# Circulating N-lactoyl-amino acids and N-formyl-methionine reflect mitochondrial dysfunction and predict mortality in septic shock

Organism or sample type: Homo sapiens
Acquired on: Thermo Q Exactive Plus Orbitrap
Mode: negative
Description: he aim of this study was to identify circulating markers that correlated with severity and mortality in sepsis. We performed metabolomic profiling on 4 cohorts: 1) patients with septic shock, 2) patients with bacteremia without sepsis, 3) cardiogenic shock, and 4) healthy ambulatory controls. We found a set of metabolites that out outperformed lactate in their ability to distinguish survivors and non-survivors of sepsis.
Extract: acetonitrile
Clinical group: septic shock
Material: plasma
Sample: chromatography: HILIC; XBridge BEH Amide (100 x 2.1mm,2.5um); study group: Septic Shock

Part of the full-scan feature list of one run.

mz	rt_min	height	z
143.046	4.29	8.8e4	-
175.051	4.29	7.7e4	-
161.082	4.29	7.5e4	-
203.093	4.29	6.6e4	-
188.093	4.29	5.1e4	-
171.020	4.29	4.8e4	-
139.051	4.29	4.7e4	-
126.902	4.31	9.6e5	-
210.088	4.31	8.5e5	1
199.805	4.31	8.2e5	-
92.877	4.31	7.7e5	-
818.853	4.31	6.8e5	1
86.320	4.31	6.8e5	-
90.428	4.31	5.8e5	-
821.853	4.31	4.8e5	1
91.051	4.31	3.7e5	-
304.122	4.31	3.6e5	1
857.850	4.31	3.0e5	1
253.108	4.31	2.9e5	-
277.074	4.31	1.8e5	-
160.842	4.31	1.8e5	-
906.904	4.31	1.7e5	1
193.964	4.31	1.7e5	-
162.839	4.31	1.6e5	-
92.989	4.31	1.3e5	-
391.021	4.31	1.3e5	-
201.053	4.31	1.3e5	-
90.539	4.31	1.3e5	-
353.161	4.31	1.2e5	-
256.236	4.31	1.1e5	-
86.318	4.31	1.1e5	-
119.045	4.31	1.1e5	-
86.431	4.31	1.0e5	-
202.958	4.31	8.7e4	-
158.939	4.31	7.7e4	-
93.097	4.31	7.6e4	-
115.051	4.31	5.9e4	-
198.994	4.31	5.6e4	-
419.229	4.31	5.4e4	-
251.114	4.33	5.3e5	-
216.088	4.33	4.4e5	1
227.129	4.33	3.6e5	1
153.030	4.33	2.4e5	-
417.213	4.33	1.5e5	-
144.030	4.33	1.2e5	-
77.016	4.33	9.9e4	-
171.103	4.33	8.0e4	-
516.156	4.33	7.8e4	-
359.125	4.33	7.8e4	-
392.093	4.33	7.8e4	-
102.064	4.33	7.1e4	-
245.093	4.33	5.9e4	-
170.833	4.33	5.8e4	-
181.051	4.33	5.1e4	-
173.036	4.33	4.3e4	-
527.213	4.35	4.4e5	1
348.103	4.35	3.6e5	1
165.077	4.35	1.9e5	-
112.999	4.35	1.0e5	-
429.176	4.35	7.3e4	-
448.307	4.35	4.7e4	-
231.006	4.35	4.2e4	-
154.062	4.35	3.7e4	-
312.109	4.37	8.6e5	1
381.076	4.37	3.9e5	1
147.066	4.37	2.5e5	-
131.046	4.37	1.8e5	-
115.076	4.37	1.7e5	-
270.125	4.37	1.4e5	-
281.099	4.37	1.1e5	-
288.986	4.37	8.9e4	-
139.026	4.37	8.7e4	-
184.013	4.37	5.7e4	-
157.062	4.37	5.2e4	-
270.976	4.37	4.9e4	-
140.035	4.37	4.7e4	-
231.941	4.37	4.5e4	-
168.836	4.37	4.3e4	-
959.870	4.39	8.1e5	1
269.140	4.39	7.0e5	1
89.053	4.39	5.2e5	-
195.811	4.39	4.8e5	-
207.087	4.39	2.0e5	-
140.010	4.39	1.3e5	-
797.829	4.39	1.3e5	-
613.360	4.39	1.0e5	-
415.197	4.39	8.0e4	-
138.019	4.39	6.4e4	-
97.005	4.39	5.8e4	-
96.021	4.39	4.4e4	-
177.128	4.39	3.7e4	-
185.155	4.39	3.2e4	-
225.113	4.41	1.9e5	1
208.935	4.41	1.7e5	-
376.200	4.41	8.4e4	-
165.005	4.41	6.5e4	-
92.006	4.41	6.2e4	-
210.932	4.41	5.2e4	-
510.231	4.41	5.2e4	-
220.887	4.41	5.0e4	-
